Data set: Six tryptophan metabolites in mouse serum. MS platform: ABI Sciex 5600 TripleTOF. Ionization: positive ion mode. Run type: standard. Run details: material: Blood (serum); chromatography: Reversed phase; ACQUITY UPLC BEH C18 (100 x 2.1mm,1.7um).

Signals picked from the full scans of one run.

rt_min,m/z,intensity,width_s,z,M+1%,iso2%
16.27,798.0902,1.8e3,23,-,-,-
16.27,795.5743,1.7e3,21,-,-,-
16.27,798.5373,1.6e3,16,-,-,-
16.27,771.5720,1.5e3,23,-,-,-
16.27,842.9733,1.5e3,31,-,-,-
16.27,845.5248,1.1e3,18,-,-,-
16.27,816.6347,1.1e3,28,-,-,-
16.27,863.6309,1.0e3,54,-,-,-
16.27,828.0723,9.5e2,21,-,-,-
16.32,420.2645,1.1e3,10,-,-,-
16.36,784.5737,5.3e3,267,-,-,-
16.36,786.6743,3.0e3,16,-,-,-
16.36,748.6055,2.0e3,16,-,-,-
16.36,813.6795,2.0e3,28,-,-,-
16.36,850.5544,1.9e3,31,-,-,-
16.36,819.5898,1.5e3,18,-,-,-
16.36,795.5978,1.4e3,39,-,-,-
16.36,424.7766,1.2e3,23,-,-,-
16.36,758.6020,1.1e3,65,-,-,-
16.36,808.0555,9.5e2,18,-,-,-
16.40,797.6185,3.5e3,67,-,-,-
16.40,759.6436,1.8e3,28,-,-,-
16.40,803.5438,1.6e3,21,-,-,-
16.40,577.5181,9.7e2,23,-,-,-
16.40,801.6832,9.0e2,26,-,-,-
16.40,423.2626,9.0e2,47,-,-,-
16.45,882.4897,1.8e3,21,-,-,-
16.45,770.5979,1.7e3,62,-,-,-
16.45,827.0564,1.6e3,44,-,-,-
16.45,860.6225,1.5e3,21,-,-,-
16.45,825.6045,1.2e3,26,-,-,-
16.45,859.5971,1.2e3,18,-,-,-
16.45,844.5226,9.3e2,13,-,-,-
16.49,762.5887,1.3e5,60,1,7,2
16.49,758.1667,2.4e3,36,-,-,-
16.49,793.0619,1.4e3,18,-,-,-
16.49,728.5599,1.1e3,28,-,-,-
16.49,392.2806,8.8e2,28,-,-,-
16.53,746.6029,7.9e3,339,-,-,-
16.53,788.5518,2.5e3,13,-,-,-
